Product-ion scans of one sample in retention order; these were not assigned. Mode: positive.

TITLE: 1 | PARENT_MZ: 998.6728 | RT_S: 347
peak|m/z|intensité (%)
1|532.3697|100
2|419.2821|77
3|650.3975|40
4|952.6649|28
5|533.3719|28
6|548.3643|28
7|476.3052|26
8|420.2850|20
9|953.6652|20
10|562.3452|20
11|312.1691|19
12|651.4019|15
13|652.4123|14
14|210.1317|13
15|363.2165|12
16|998.6677|11
17|250.1276|10
18|220.1501|10
19|178.0997|9
20|443.2729|8
21|377.2345|7
22|543.3265|7

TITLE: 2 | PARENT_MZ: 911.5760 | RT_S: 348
peak|m/z|intensité (%)
1|911.5751|100
2|210.1317|10
3|616.3929|4
4|156.1169|3
5|513.3019|3
6|262.1274|3
7|489.2890|2
8|617.3925|2
9|211.1328|1
10|362.1880|1
11|785.6024|1
12|237.2049|1
13|909.6264|1
14|433.3244|1
15|363.1960|1
16|228.1407|1
17|909.5607|1
18|238.2108|1
19|514.3091|1
20|263.1347|1
21|474.2888|1
22|381.2593|1

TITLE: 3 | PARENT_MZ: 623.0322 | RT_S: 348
peak|m/z|intensité (%)
1|621.3071|100
2|623.0315|88
3|540.0040|81
4|477.9850|34
5|561.2844|31
6|558.0156|27
7|393.9637|20
8|475.9899|19
9|455.9829|16
10|562.2881|12
11|415.9665|12
12|413.9706|11
13|331.9441|11
14|541.0065|8
15|351.9517|7
16|289.9313|6
17|457.9788|5
18|373.9552|4
19|593.2761|4
20|353.9471|4
21|461.2275|4
22|287.9360|4

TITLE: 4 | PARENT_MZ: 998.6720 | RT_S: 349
peak|m/z|intensité (%)
1|532.3703|100
2|419.2820|77
3|650.3992|39
4|312.1698|33
5|952.6625|30
6|533.3727|29
7|476.3055|29
8|548.3647|27
9|953.6628|21
10|420.2856|21
11|210.1312|19
12|562.3455|19
13|652.4113|15
14|250.1263|13
15|998.6747|12
16|178.1015|11
17|220.1503|11
18|443.2719|11
19|651.4029|10
20|549.3675|9
21|377.2330|8
22|954.6690|8

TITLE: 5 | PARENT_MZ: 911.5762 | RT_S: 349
peak|m/z|intensité (%)
1|911.5753|100
2|210.1306|33
3|262.1284|11
4|616.3917|7
5|489.2941|6
6|211.1342|6
7|362.1855|5
8|513.3021|5
9|156.1160|4
10|785.6064|4
11|100.0836|3
12|564.3859|3
13|157.1176|2
14|558.4470|2
15|617.3984|2
16|659.5157|2
17|490.2942|2
18|658.5085|2
19|263.1232|1
20|200.1438|1
21|228.1434|1
22|609.4197|1

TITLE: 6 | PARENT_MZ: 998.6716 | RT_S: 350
peak|m/z|intensité (%)
1|532.3701|100
2|419.2817|87
3|650.4000|43
4|533.3743|36
5|952.6635|29
6|548.3632|28
7|312.1696|25
8|476.3066|23
9|420.2843|20
10|562.3441|18
11|953.6674|16
12|210.1316|16
13|220.1509|14
14|651.4072|14
15|443.2722|14
16|998.6696|12
17|250.1274|11
18|377.2316|10
19|363.2177|9
20|652.4133|9
21|293.1830|8
22|178.0996|8

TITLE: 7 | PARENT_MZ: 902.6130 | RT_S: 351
peak|m/z|intensité (%)
1|560.3646|100
2|447.2777|99
3|632.3893|70
4|634.4017|46
5|576.3615|34
6|561.3691|34
7|902.6125|34
8|210.1302|29
9|220.1505|28
10|504.3015|28
11|633.3908|25
12|448.2806|23
13|590.3381|19
14|635.4043|17
15|333.2388|16
16|278.1246|13
17|391.2128|11
18|278.1597|10
19|377.2347|10
20|577.3643|10
21|591.3389|9
22|505.3085|9

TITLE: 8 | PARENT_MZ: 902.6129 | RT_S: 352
peak|m/z|intensité (%)
1|560.3655|100
2|447.2777|90
3|632.3880|62
4|634.4026|43
5|561.3678|36
6|902.6117|34
7|633.3904|29
8|576.3603|28
9|504.3006|27
10|448.2810|24
11|210.1317|23
12|220.1509|22
13|590.3402|21
14|333.2411|16
15|278.1224|12
16|180.0429|11
17|514.3582|10
18|532.3698|10
19|591.3447|10
20|635.4055|10
21|505.3044|9
22|604.3601|9

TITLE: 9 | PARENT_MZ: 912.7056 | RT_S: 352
peak|m/z|intensité (%)
1|912.7070|100
2|210.1311|22
3|262.1281|6
4|616.3938|4
5|156.1162|4
6|211.1345|3
7|489.2890|3
8|658.5049|3
9|910.6115|2
10|362.1834|2
11|617.3988|2
12|558.4478|2
13|100.0847|2
14|263.1294|1
15|564.3893|1
16|363.1929|1
17|785.6047|1
18|634.4034|1
19|479.2654|1
20|614.4039|1
21|612.3946|1
22|769.4996|1

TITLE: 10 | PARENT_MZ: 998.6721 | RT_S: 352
peak|m/z|intensité (%)
1|532.3701|100
2|419.2823|72
3|650.3985|38
4|312.1702|35
5|533.3755|31
6|548.3659|30
7|476.3061|22
8|420.2859|21
9|210.1327|20
10|952.6571|20
11|953.6683|15
12|562.3441|15
13|998.6681|14
14|651.4041|13
15|652.4129|12
16|250.1256|10
17|220.1496|10
18|549.3693|9
19|954.6746|8
20|377.2317|7
21|634.4096|7
22|363.2210|7

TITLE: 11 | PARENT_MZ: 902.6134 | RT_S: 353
peak|m/z|intensité (%)
1|560.3652|100
2|447.2779|89
3|632.3881|64
4|634.4008|44
5|561.3690|35
6|576.3602|32
7|504.3014|30
8|902.6139|29
9|220.1495|28
10|448.2811|25
11|633.3917|22
12|590.3406|21
13|210.1304|19
14|333.2416|17
15|635.4065|16
16|278.1587|13
17|377.2339|12
18|278.1228|12
19|180.0426|11
20|532.3695|10
21|505.3036|9
22|577.3652|9

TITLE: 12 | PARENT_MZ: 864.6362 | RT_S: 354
peak|m/z|intensité (%)
1|564.3881|100
2|337.2279|64
3|565.3905|35
4|155.0473|22
5|210.1311|19
6|156.1151|19
7|100.0827|16
8|183.0442|15
9|338.2304|15
10|319.2163|15
11|566.3983|12
12|301.2056|8
13|339.2426|7
14|437.2839|6
15|291.2199|5
16|237.2054|4
17|156.0501|3
18|567.4058|3
19|320.2176|3
20|211.1338|3
21|82.9806|2
22|312.1729|2

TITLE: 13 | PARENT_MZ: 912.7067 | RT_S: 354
peak|m/z|intensité (%)
1|912.7058|100
2|210.1311|18
3|262.1284|8
4|616.3929|6
5|362.1853|4
6|211.1343|3
7|156.1146|2
8|658.5016|2
9|785.6024|2
10|489.2917|2
11|617.3991|2
12|509.3047|2
13|886.6139|1
14|731.4857|1
15|910.6246|1
16|100.0834|1
17|786.6099|1
18|636.4067|1
19|558.4466|1
20|634.4041|1
21|614.4038|1
22|564.3890|1

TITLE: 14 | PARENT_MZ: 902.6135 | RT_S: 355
peak|m/z|intensité (%)
1|560.3647|100
2|447.2787|74
3|632.3889|59
4|634.4028|33
5|561.3687|31
6|902.6107|30
7|576.3613|29
8|220.1498|27
9|504.3021|26
10|633.3933|25
11|448.2802|22
12|590.3409|22
13|210.1311|16
14|333.2410|16
15|278.1234|12
16|278.1593|12
17|635.4089|11
18|505.3044|11
19|577.3614|9
20|377.2325|9
21|391.2120|9
22|533.3560|8

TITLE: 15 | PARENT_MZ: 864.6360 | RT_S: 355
peak|m/z|intensité (%)
1|564.3873|100
2|337.2278|66
3|565.3912|40
4|155.0476|22
5|100.0831|21
6|183.0456|19
7|156.1152|16
8|338.2316|16
9|210.1311|16
10|319.2161|14
11|566.3989|13
12|339.2393|8
13|301.2047|7
14|291.2209|6
15|237.2059|6
16|437.2846|5
17|320.2195|3
18|567.4031|3
19|312.1711|3
20|157.1181|2
21|156.0529|2
22|82.9811|2

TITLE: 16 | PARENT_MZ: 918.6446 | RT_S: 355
peak|m/z|intensité (%)
1|918.6451|100
2|210.1310|14
3|731.4868|9
4|914.7153|5
5|636.4080|5
6|509.3055|5
7|604.3818|5
8|732.4881|4
9|409.2509|4
10|886.6184|3
11|915.7150|3
12|763.5105|3
13|377.2238|3
14|477.2779|2
15|664.4135|2
16|156.1165|2
17|887.6244|2
18|211.1330|2
19|637.4088|2
20|510.3123|2
21|605.3825|1
22|764.5084|1

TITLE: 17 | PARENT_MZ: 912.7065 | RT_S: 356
peak|m/z|intensité (%)
1|912.7061|100
2|210.1306|17
3|262.1296|5
4|616.3932|5
5|489.2899|3
6|156.1157|3
7|731.4843|3
8|362.1848|2
9|658.5064|2
10|211.1340|2
11|910.6150|2
12|636.4081|2
13|785.6024|2
14|509.3057|2
15|479.2672|2
16|886.6126|2
17|100.0836|2
18|763.5091|1
19|409.2525|1
20|564.3860|1
21|617.3936|1
22|490.2945|1

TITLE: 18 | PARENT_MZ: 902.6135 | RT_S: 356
peak|m/z|intensité (%)
1|560.3654|100
2|447.2773|91
3|632.3876|61
4|634.4023|45
5|561.3693|34
6|576.3594|33
7|902.6119|32
8|220.1506|29
9|504.2998|27
10|448.2810|27
11|633.3918|24
12|590.3414|22
13|210.1311|18
14|333.2415|16
15|406.2727|13
16|635.4056|12
17|278.1230|12
18|577.3611|11
19|532.3695|10
20|377.2336|10
21|278.1612|9
22|505.3057|9

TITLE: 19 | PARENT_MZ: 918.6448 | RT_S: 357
peak|m/z|intensité (%)
1|918.6436|100
2|210.1305|12
3|731.4845|8
4|509.3057|5
5|886.6177|4
6|409.2498|4
7|604.3829|4
8|914.7138|4
9|636.4085|4
10|763.5118|4
11|477.2767|3
12|732.4889|3
13|377.2266|3
14|664.4166|2
15|887.6240|2
16|156.1150|2
17|915.7164|2
18|637.4097|2
19|510.3096|1
20|211.1362|1
21|764.5102|1
22|410.2524|1

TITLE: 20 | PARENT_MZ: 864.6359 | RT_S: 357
peak|m/z|intensité (%)
1|564.3879|100
2|337.2275|66
3|565.3906|36
4|155.0474|21
5|100.0828|19
6|319.2155|17
7|183.0451|15
8|566.3988|14
9|156.1156|13
10|338.2309|13
11|210.1309|10
12|301.2055|7
13|339.2414|7
14|437.2834|6
15|291.2198|6
16|237.2063|3
17|301.2367|3
18|567.4044|3
19|320.2204|3
20|277.2043|2
21|156.0507|2
22|438.2877|2

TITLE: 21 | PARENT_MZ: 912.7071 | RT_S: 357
peak|m/z|intensité (%)
1|912.7065|100
2|210.1312|16
3|262.1279|7
4|616.3924|6
5|489.2915|3
6|731.4797|3
7|617.3954|3
8|362.1848|3
9|636.4088|3
10|509.3048|3
11|564.3853|2
12|910.6153|2
13|886.6204|2
14|409.2487|2
15|604.3817|2
16|211.1340|2
17|614.4042|2
18|785.6051|2
19|763.5097|2
20|658.4978|2
21|156.1145|1
22|352.1656|1

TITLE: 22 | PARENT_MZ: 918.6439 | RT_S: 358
peak|m/z|intensité (%)
1|918.6444|100
2|210.1310|11
3|509.3067|7
4|731.4833|7
5|409.2492|5
6|636.4080|5
7|763.5084|4
8|886.6164|4
9|604.3817|4
10|914.7092|4
11|664.4174|3
12|732.4879|3
13|477.2787|3
14|377.2243|2
15|764.5150|2
16|211.1335|2
17|887.6230|2
18|915.7172|2
19|510.3087|2
20|410.2563|1
21|156.1151|1
22|605.3864|1

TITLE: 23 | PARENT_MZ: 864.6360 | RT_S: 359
peak|m/z|intensité (%)
1|564.3874|100
2|337.2274|66
3|565.3911|38
4|155.0472|27
5|100.0826|20
6|183.0450|16
7|566.3987|14
8|338.2311|13
9|319.2163|13
10|156.1161|13
11|301.2059|8
12|339.2418|7
13|210.1311|7
14|437.2836|6
15|237.2058|6
16|291.2198|5
17|320.2202|3
18|567.4042|3
19|82.9807|2
20|277.2021|2
21|156.0502|2
22|302.2071|1

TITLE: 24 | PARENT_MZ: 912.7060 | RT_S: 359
peak|m/z|intensité (%)
1|912.7053|100
2|210.1311|21
3|616.3920|7
4|262.1283|7
5|731.4836|4
6|509.3040|4
7|409.2501|4
8|489.2911|4
9|362.1853|3
10|211.1349|3
11|614.4011|3
12|886.6149|3
13|763.5088|3
14|658.5038|2
15|636.4095|2
16|617.3981|2
17|156.1146|2
18|604.3789|2
19|910.6145|2
20|664.4183|2
21|377.2248|2
22|312.1672|1

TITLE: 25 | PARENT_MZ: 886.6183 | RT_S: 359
peak|m/z|intensité (%)
1|210.1310|100
2|886.6183|77
3|312.1719|12
4|211.1339|12
5|477.2792|8
6|616.3954|6
7|731.4826|5
8|156.1154|5
9|604.3865|4
10|632.3954|3
11|479.2625|3
12|732.4850|3
13|617.4010|3
14|262.1282|3
15|100.0824|2
16|884.6104|2
17|185.0631|2
18|284.1711|2
19|377.2280|2
20|385.2616|2
21|313.1752|2
22|240.1441|2

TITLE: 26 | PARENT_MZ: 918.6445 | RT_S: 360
peak|m/z|intensité (%)
1|918.6440|100
2|210.1312|12
3|509.3060|9
4|636.4073|8
5|409.2503|7
6|763.5135|6
7|731.4830|5
8|886.6176|4
9|604.3800|4
10|914.7123|4
11|510.3088|3
12|477.2769|3
13|732.4874|3
14|764.5126|3
15|377.2233|3
16|664.4137|3
17|637.4125|2
18|887.6170|2
19|211.1335|2
20|410.2548|2
21|156.1156|2
22|915.7158|2

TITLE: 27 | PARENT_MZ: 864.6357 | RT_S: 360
peak|m/z|intensité (%)
1|564.3879|100
2|337.2278|68
3|565.3911|39
4|155.0472|24
5|100.0825|21
6|183.0448|16
7|566.3999|15
8|338.2307|14
9|156.1159|14
10|319.2162|13
11|210.1312|8
12|301.2044|8
13|339.2417|8
14|237.2065|6
15|437.2841|6
16|291.2194|5
17|567.4062|4
18|320.2197|3
19|301.2332|3
20|156.0516|3
21|82.9813|2
22|536.3929|2

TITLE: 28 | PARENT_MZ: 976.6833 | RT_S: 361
peak|m/z|intensité (%)
1|532.3694|100
2|419.2819|85
3|650.3986|71
4|533.3723|41
5|548.3665|41
6|210.1307|38
7|651.3994|31
8|476.3065|24
9|420.2840|21
10|562.3452|20
11|652.4122|13
12|312.1699|13
13|220.1512|12
14|250.1261|11
15|549.3760|9
16|477.3094|9
17|930.6833|9
18|377.2346|9
19|634.4038|9
20|974.6680|8
21|363.2205|8
22|604.3919|8

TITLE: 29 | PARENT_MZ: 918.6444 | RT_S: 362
peak|m/z|intensité (%)
1|918.6442|100
2|210.1308|13
3|509.3047|8
4|914.7162|7
5|731.4856|6
6|636.4059|6
7|409.2490|5
8|763.5126|5
9|915.7176|4
10|886.6166|4
11|477.2771|3
12|510.3073|3
13|764.5126|3
14|664.4169|2
15|637.4108|2
16|377.2257|2
17|156.1147|2
18|887.6209|2
19|604.3880|2
20|732.4844|2
21|915.6025|2
22|410.2531|2

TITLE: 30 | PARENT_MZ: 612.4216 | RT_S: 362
peak|m/z|intensité (%)
1|312.1694|100
2|185.0609|49
3|84.9967|31
4|157.0636|26
5|100.0826|25
6|156.1153|22
7|313.1724|15
8|284.1737|13
9|210.1308|8
10|186.0632|5
11|157.1183|3
12|577.2802|3
13|285.1747|3
14|103.0100|2
15|101.0867|2
16|609.3033|2
17|610.3040|2
18|158.0698|2
19|301.2373|2
20|175.0761|2
21|314.1757|2
22|362.1874|2

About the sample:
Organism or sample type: Moorena bouillonii
MS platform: impact HD
Sample: material: cyanobacterial biomass; latitude and longitude as deposited: 5.90 N, 162.12 W; shrimp association: shrimp; setting: Palmyra Atoll; extract: dichloromethane-methanol (2:1)
Project: Moorena bouillonii extracts
